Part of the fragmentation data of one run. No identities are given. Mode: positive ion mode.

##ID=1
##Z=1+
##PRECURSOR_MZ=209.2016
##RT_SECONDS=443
113.0242   0.05
121.1412   0.06
139.1598   0.21
149.0639   0.41
151.1544   0.13
153.0744   0.05
165.1116   0.04
167.0978   0.36
177.1665   0.05
181.1710   0.07
182.2076   0.47
191.1283   1.00
192.1262   0.17
206.1987   0.03

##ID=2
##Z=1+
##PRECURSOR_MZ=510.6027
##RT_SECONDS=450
133.0843   0.05
134.0907   0.04
150.0855   0.03
162.1109   0.09
163.1171   0.52
164.1233   0.32
191.0900   0.41
192.0961   1.00
193.1021   0.37
210.1290   0.71
211.1335   0.03

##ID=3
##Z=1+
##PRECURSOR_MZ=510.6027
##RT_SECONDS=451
150.0736   0.03
162.0879   0.04
163.1061   0.13
164.0994   0.03
191.0728   0.15
192.0769   0.36
193.0645   0.14
209.1006   0.05
210.1086   1.00
211.1114   0.07
490.5811   0.03
491.5921   0.39
492.5937   0.60
493.4356   0.06

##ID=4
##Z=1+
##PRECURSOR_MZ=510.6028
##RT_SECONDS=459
133.0844   0.05
134.0907   0.04
162.1110   0.09
163.1172   0.48
164.1234   0.32
191.0901   0.40
192.0962   1.00
193.1022   0.36
209.1231   0.03
210.1291   0.71

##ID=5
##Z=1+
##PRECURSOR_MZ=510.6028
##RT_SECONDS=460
150.1223   0.03
162.0952   0.04
163.1090   0.12
164.1010   0.04
191.0894   0.16
192.0715   0.39
193.0966   0.15
209.2158   0.06
210.0961   1.00
211.1238   0.07
492.6007   0.66
493.3937   0.11

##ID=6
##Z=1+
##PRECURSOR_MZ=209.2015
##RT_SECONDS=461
113.1033   0.04
123.1523   0.05
149.0364   0.29
151.1839   0.15
153.1824   0.11
163.1463   0.12
167.0327   0.38
177.2258   0.03
182.2092   0.51
191.1304   1.00
192.2273   0.20

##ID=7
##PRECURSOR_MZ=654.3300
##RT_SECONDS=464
369.1931   0.08
542.3255   0.03
581.2800   0.04
598.3541   1.00
637.3745   0.84

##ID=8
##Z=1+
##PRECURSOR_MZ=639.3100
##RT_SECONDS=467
337.0244   0.03
338.0280   0.03
393.0875   0.05
394.0905   0.08
395.0924   0.07
526.1844   0.15
527.1872   0.30
582.2477   0.27
583.2500   1.00
639.3138   0.15

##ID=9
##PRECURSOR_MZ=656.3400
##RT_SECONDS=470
597.2984   0.03
599.6044   0.04
600.3737   0.18
638.4728   0.06
639.3406   1.00

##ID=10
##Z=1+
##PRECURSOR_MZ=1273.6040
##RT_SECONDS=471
337.0244   0.05
393.0879   0.11
469.1138   0.04
525.1833   0.24
581.2436   1.00
637.3069   0.21

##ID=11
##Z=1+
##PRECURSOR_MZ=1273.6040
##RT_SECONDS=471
525.1618   0.12
581.1908   0.36
637.2554   1.00

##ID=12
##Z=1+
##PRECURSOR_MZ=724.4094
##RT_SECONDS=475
359.4145   0.15
366.3311   0.24
416.8406   0.29
422.2397   0.15
471.2336   0.30
574.4870   0.21
582.2976   0.23
604.4866   0.25
637.3901   0.53
638.3630   1.00
639.5280   0.21
650.5468   0.19
654.3574   0.22
656.5217   0.17
659.3703   0.32
667.2892   0.15
675.6038   0.26
692.4009   0.17
706.4167   0.65
707.4893   0.93
710.1230   0.20
715.5713   0.22

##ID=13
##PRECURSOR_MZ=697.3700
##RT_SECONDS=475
98.9920   0.06
108.8558   0.06
140.9593   0.07
179.8224   0.06
222.0154   0.06
238.9587   0.06
282.2479   0.06
344.8715   0.10
469.0950   0.15
525.1500   0.17
579.4974   0.09
581.2420   0.10
659.2901   1.00
660.2802   0.12

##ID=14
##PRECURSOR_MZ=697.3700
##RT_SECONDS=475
637.3658   1.00
638.4464   0.08
659.3448   0.34
660.4431   0.08
688.4525   0.15

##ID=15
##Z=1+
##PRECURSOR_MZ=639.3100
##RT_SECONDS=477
338.0280   0.03
393.0861   0.04
394.0904   0.09
395.0918   0.07
526.1841   0.14
527.1868   0.32
582.2474   0.24
583.2498   1.00
639.3138   0.14

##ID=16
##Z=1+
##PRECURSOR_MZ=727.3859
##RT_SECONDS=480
283.1104   0.03
313.1201   0.08
369.1832   0.36
525.1625   0.04
557.2070   0.19
613.2704   0.79
614.2757   0.13
669.3330   1.00
670.3364   0.19
727.3783   0.05

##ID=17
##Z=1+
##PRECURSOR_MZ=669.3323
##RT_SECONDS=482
557.3634   0.15
612.8662   0.10
613.4963   1.00

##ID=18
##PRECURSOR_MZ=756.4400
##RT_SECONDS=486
133.0859   0.07
369.1843   0.14
557.1864   0.05
598.9485   0.03
613.2709   0.41
669.3338   1.00
718.5386   0.03
756.4362   0.09

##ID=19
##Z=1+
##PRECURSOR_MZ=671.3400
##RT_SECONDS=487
181.0265   0.32
182.0298   0.07
189.0316   0.05
227.0471   0.05
245.0944   0.10
246.0976   0.06
283.1099   0.12
284.1134   0.11
313.1208   0.30
314.1241   0.28
315.1261   0.08
369.1837   0.70
370.1867   1.00
371.1894   0.34
502.1489   0.04
557.2079   0.15
558.2114   0.57
559.2138   0.32
613.2698   0.11
614.2740   0.86
615.2765   0.59
671.3397   0.27

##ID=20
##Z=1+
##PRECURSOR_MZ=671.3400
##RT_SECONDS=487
369.2015   0.05
370.2054   0.06
558.2505   0.06
613.7425   0.28
614.3583   1.00
615.1459   0.34

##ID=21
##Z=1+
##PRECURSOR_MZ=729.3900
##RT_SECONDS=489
669.3668   0.20
670.3738   1.00
671.3608   0.28

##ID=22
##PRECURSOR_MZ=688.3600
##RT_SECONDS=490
670.4316   0.09
671.3762   1.00

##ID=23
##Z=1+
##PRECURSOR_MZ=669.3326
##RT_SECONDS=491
181.0265   0.17
245.0944   0.08
283.1100   0.12
313.1208   0.29
369.1837   1.00
383.1993   0.03
501.1454   0.04
557.2074   0.54
613.2706   0.98
669.3337   0.45

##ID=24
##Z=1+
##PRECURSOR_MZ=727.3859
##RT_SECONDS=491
93.1125   0.06
113.0076   0.06
226.0493   0.07
344.3449   0.06
369.1838   0.37
446.8716   0.05
501.1147   0.08
527.6793   0.06
557.2112   0.14
560.0328   0.06
613.2705   0.88
666.2886   0.05
669.3346   1.00

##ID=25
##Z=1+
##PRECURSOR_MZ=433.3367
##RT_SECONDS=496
133.1085   0.06
134.0906   0.04
136.1063   0.04
162.1109   0.19
163.0949   0.05
163.1171   0.65
164.1011   0.04
190.1059   0.04
191.1122   0.09
192.0962   0.04
204.0995   0.05
205.1056   1.00
206.1117   0.96
223.1385   0.61
372.3101   0.06
373.3161   0.23
415.3298   0.03

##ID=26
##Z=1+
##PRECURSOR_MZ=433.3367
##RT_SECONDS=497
205.1225   0.14
206.1119   0.12
223.1299   1.00
372.3157   0.05
373.2863   0.16
400.3416   0.22
401.3012   0.62
414.3593   0.10
415.3340   0.17

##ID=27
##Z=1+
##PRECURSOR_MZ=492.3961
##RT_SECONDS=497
91.8940   0.17
100.1193   0.17
166.1264   0.21
206.9314   0.20
236.0589   0.22
255.2793   0.19
323.3754   0.19
333.3901   0.19
354.0199   0.21
433.2705   1.00
465.1172   0.21

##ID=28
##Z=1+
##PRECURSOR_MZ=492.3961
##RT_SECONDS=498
125.0307   0.11
362.3176   0.18
405.2890   0.11
407.1643   0.13
429.3893   0.15
431.5265   0.11
432.2473   0.53
433.3029   0.66
434.2652   0.49
435.3172   0.25
447.3620   0.99
448.4425   0.16
455.3188   0.11
456.3207   0.21
457.2569   0.25
463.4138   0.14
464.6816   0.15
473.3957   0.52
474.3934   0.77
475.2926   1.00
476.2802   0.11
483.7841   0.39

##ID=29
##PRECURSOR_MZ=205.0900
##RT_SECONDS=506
70.9129   0.10
119.1041   0.04
121.1587   0.06
131.1666   0.05
147.1435   0.17
149.0893   1.00
158.8869   0.21
161.0705   0.08
163.1718   0.62
164.0158   0.05
169.1577   0.07
177.1756   0.45
187.1593   0.78

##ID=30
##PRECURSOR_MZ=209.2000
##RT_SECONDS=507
121.0374   0.07
124.1671   0.08
135.1117   0.08
149.1454   0.37
151.0966   0.12
153.1788   0.12
163.1366   0.16
166.1979   0.08
167.0801   0.33
173.1840   0.04
177.2081   0.05
182.1894   0.43
191.1032   1.00

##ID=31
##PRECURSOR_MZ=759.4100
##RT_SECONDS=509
241.0630   0.06
245.0944   0.11
283.2639   0.04
301.1555   0.04
371.1985   0.06
401.2096   1.00
701.3586   0.39

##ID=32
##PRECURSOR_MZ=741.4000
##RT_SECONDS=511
219.1750   0.04
369.1841   0.09
521.3327   0.03
522.3364   0.05
627.2855   0.34
655.3140   0.04
683.3484   1.00
741.4043   0.29

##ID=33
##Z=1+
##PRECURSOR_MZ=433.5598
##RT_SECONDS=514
114.0665   0.04
133.0834   1.00
133.1082   0.17

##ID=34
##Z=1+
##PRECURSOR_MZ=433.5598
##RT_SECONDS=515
114.0457   0.03
133.0708   1.00
134.0182   0.03
414.7643   0.07
416.2310   0.04

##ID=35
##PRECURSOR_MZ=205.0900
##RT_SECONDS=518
133.1214   0.08
135.1051   0.14
137.0983   0.08
145.1560   0.24
149.0245   1.00
161.1805   0.22
177.1584   0.14
187.1677   0.61
188.1217   0.10

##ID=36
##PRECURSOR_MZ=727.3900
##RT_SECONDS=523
237.1596   0.05
295.0061   0.04
379.2220   0.06
427.3448   0.10
509.4070   0.05
517.1749   0.06
555.3286   0.05
573.3957   0.05
635.4179   0.04
643.1669   0.05
656.6189   0.05
667.5545   0.22
669.3130   1.00
670.1700   0.09
671.2664   0.25
677.6142   0.06
691.2450   0.09
697.4362   0.06
701.5830   0.06
709.4000   0.32
710.5440   0.05
718.5103   0.08

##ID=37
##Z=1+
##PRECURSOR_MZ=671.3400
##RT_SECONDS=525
181.0264   0.26
182.0298   0.06
189.0314   0.04
227.0475   0.04
245.0945   0.08
246.0974   0.04
283.1100   0.11
284.1131   0.09
313.1206   0.27
314.1240   0.25
315.1263   0.07
369.1834   0.67
370.1866   0.97
371.1890   0.33
502.1488   0.04
557.2072   0.14
558.2108   0.58
559.2137   0.36
613.2681   0.12
614.2734   1.00
615.2761   0.75
671.3387   0.40

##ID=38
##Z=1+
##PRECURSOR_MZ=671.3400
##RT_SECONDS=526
369.1705   0.04
370.1726   0.06
558.2194   0.05
613.5942   0.21
614.3256   1.00
615.1562   0.55

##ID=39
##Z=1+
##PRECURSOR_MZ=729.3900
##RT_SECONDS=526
613.1870   0.06
614.2833   0.04
669.3767   0.24
670.4691   0.27
671.3831   1.00
672.3090   0.05
711.4677   0.05

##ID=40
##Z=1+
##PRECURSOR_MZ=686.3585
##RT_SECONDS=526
133.0856   0.61
194.1168   0.41
287.8486   0.37
293.9879   0.38
304.8403   0.38
451.1129   0.42
451.2915   0.39
496.2827   1.00
531.5300   0.39
570.9686   0.39
605.5831   0.32

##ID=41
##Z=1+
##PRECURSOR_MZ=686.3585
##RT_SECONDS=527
345.1501   0.05
384.2498   0.08
430.1281   0.08
431.2159   0.14
449.0702   0.05
468.3233   0.08
477.3522   0.16
478.4230   0.05
496.2893   0.17
561.7324   0.05
571.4296   0.07
601.1991   0.10
626.6375   0.18
627.4928   0.13
628.3284   0.12
629.2453   0.06
630.2825   0.12
640.6680   0.06
641.2931   0.23
651.4926   0.07
668.2900   0.54
669.4950   1.00

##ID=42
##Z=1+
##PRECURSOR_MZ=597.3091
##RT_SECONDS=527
114.9497   0.36
123.0402   0.35
132.8764   0.36
184.0735   0.64
295.1936   1.00
302.0128   0.37
314.8099   0.40
331.7042   0.43
463.7853   0.35
487.9272   0.44

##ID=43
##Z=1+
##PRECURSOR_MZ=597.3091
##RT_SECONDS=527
184.1678   0.12
295.2499   0.22
341.1048   0.13
353.1436   0.10
439.2182   0.10
467.2019   0.09
493.2008   0.14
497.4837   0.11
509.2972   0.13
521.3182   0.09
536.3137   0.30
537.2712   0.43
538.5378   0.28
539.3206   0.13
541.2788   0.10
553.3351   0.11
561.5272   0.10
564.4022   0.50
565.3984   0.23
578.4183   0.30
579.4127   1.00
580.2980   0.29

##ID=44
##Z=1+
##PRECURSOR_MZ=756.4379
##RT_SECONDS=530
453.4219   0.04
499.2813   0.04
538.2836   0.05
565.4194   0.05
613.2645   0.13
658.4413   0.05
669.2788   1.00
671.4191   0.21
681.2323   0.04
692.0343   0.05
695.0413   0.09
696.3925   0.09
697.5427   0.18
698.4410   0.15
699.3771   0.04
707.4648   0.06
713.3457   0.21
721.3813   0.08
737.5554   0.07
738.4137   0.15
739.3945   0.05
747.3008   0.11

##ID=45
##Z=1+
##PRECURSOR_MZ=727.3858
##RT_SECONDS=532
311.1886   0.33
349.4109   0.15
353.3193   0.12
372.0077   0.18
427.1893   0.42
470.9396   0.16
495.1808   0.09
515.0204   0.10
549.4457   0.18
573.4363   0.20
597.6003   0.25
642.3265   0.16
645.3521   0.09
652.4436   0.10
653.4700   0.32
666.2703   0.14
667.4892   0.34
669.4067   1.00
689.2271   0.21
696.2747   0.25
697.6983   0.11
709.3543   0.38

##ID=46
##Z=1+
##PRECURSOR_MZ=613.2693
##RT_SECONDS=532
181.0264   0.07
189.0315   0.04
227.0472   0.05
245.0944   0.08
283.1098   0.12
313.1207   1.00
327.1359   0.03
369.1836   0.28
501.1451   0.08
557.2072   0.82
613.2705   0.36

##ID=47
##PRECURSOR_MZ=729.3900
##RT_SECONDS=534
91.8713   0.46
121.9162   0.44
177.8475   0.46
234.2091   0.44
371.1643   1.00
589.9113   0.48
622.6357   0.46
630.4880   0.45

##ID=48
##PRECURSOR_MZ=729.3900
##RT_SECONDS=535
473.1359   0.15
509.3164   0.13
541.3182   0.20
573.5141   0.14
579.2432   0.12
599.1805   0.16
641.3702   0.15
644.3724   0.32
645.1287   0.13
655.2390   0.12
669.3190   0.76
670.4238   1.00
671.4166   0.84
672.3339   0.16
685.2476   0.17
686.3872   0.22
693.3189   0.17
694.4484   0.14
697.6279   0.13
710.6824   0.13
711.5882   0.74
712.6851   0.45

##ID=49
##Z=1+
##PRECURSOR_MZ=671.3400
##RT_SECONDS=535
181.0265   0.31
182.0297   0.09
189.0314   0.05
227.0479   0.05
245.0945   0.10
246.0973   0.06
283.1100   0.10
284.1137   0.11
313.1205   0.24
314.1241   0.25
315.1257   0.14
363.1722   0.06
369.1833   0.59
370.1868   0.89
371.1894   0.54
557.2070   0.09
558.2109   0.45
559.2123   0.56
613.2681   0.05
614.2736   0.55
615.2753   1.00
671.3347   0.40

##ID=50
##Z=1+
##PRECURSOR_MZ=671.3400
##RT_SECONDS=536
559.3506   0.05
611.3380   0.03
613.3444   0.03
614.3421   0.22
615.2938   1.00
653.3917   0.05
654.5320   0.03

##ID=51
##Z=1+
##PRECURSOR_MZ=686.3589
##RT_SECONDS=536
115.0045   0.14
133.0862   1.00
139.9530   0.16
177.1118   0.33
255.2311   0.39
302.7737   0.16
333.3735   0.18
348.0386   0.16
368.1742   0.23
375.0268   0.16
423.7053   0.16
441.0492   0.15
449.2856   0.17
496.2820   0.84
637.0102   0.15
668.4442   0.31

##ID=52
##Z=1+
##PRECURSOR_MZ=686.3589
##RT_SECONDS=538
459.3076   0.05
477.3267   0.03
496.2925   0.04
556.5762   0.03
601.2049   0.04
626.3423   0.04
627.3483   0.05
628.4160   0.07
651.3178   0.04
668.2588   0.13
669.4927   1.00

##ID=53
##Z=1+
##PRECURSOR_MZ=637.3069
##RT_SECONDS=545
165.0317   0.15
241.0634   0.08
297.1260   0.12
337.0252   0.05
353.1888   1.00
354.1914   0.06
393.0878   0.12
469.1159   0.03
525.1689   0.20
525.2328   0.18
581.2343   0.37
581.2917   0.72
582.2960   0.07

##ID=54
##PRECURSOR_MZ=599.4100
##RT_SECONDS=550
219.1749   0.86
220.1782   1.00
221.1815   0.32
543.1926   0.07

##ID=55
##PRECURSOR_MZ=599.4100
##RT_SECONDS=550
219.1947   0.85
220.1616   1.00
221.1820   0.35
525.4001   0.04
526.2666   0.09
539.1667   0.04
580.9195   0.09
581.7435   0.23
582.4239   0.37
599.4082   0.13

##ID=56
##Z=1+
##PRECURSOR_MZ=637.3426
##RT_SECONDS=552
165.0316   0.14
241.0632   0.08
297.1257   0.11
353.1886   1.00
393.0878   0.04
525.1584   0.06
525.2244   0.22
581.2861   0.87
637.3445   0.95

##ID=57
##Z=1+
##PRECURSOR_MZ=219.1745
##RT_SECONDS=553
109.1322   0.14
123.1564   0.06
135.0209   0.06
144.9204   0.19
159.1254   0.46
163.2089   0.11
171.1226   0.23
173.0841   0.05
177.2032   0.75
187.0914   0.05
191.1690   0.43
203.1272   1.00

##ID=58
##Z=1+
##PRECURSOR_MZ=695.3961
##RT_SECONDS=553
353.1883   0.14
581.2800   0.34
637.3430   1.00
695.3928   0.13

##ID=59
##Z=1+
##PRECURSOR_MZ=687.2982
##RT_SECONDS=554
198.9928   0.22
331.0869   0.27
387.1501   0.70
519.1116   0.17
575.1745   0.83
631.2371   1.00
687.3002   0.22

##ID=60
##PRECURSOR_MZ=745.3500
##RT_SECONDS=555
184.1236   0.09
371.1558   0.12
485.3375   0.09
531.3601   0.10
587.4603   0.09
599.3732   0.09
613.3895   0.10
615.5610   0.21
659.7791   0.18
660.4921   0.15
682.2310   0.11
685.2831   0.39
687.2551   0.26
689.4234   0.23
701.5150   0.49
702.6365   0.95
707.4709   0.10
708.7594   0.11
710.5319   0.14
726.7427   0.44
727.7261   0.87
728.6094   1.00

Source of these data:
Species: Homo sapiens
MS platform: LTQ Velos ETD
Sample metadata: clinical group: reference population, no known metabolic disease; material: cerebrospinal fluid; method: LC-MS/MS lipidomics, positive mode
Project: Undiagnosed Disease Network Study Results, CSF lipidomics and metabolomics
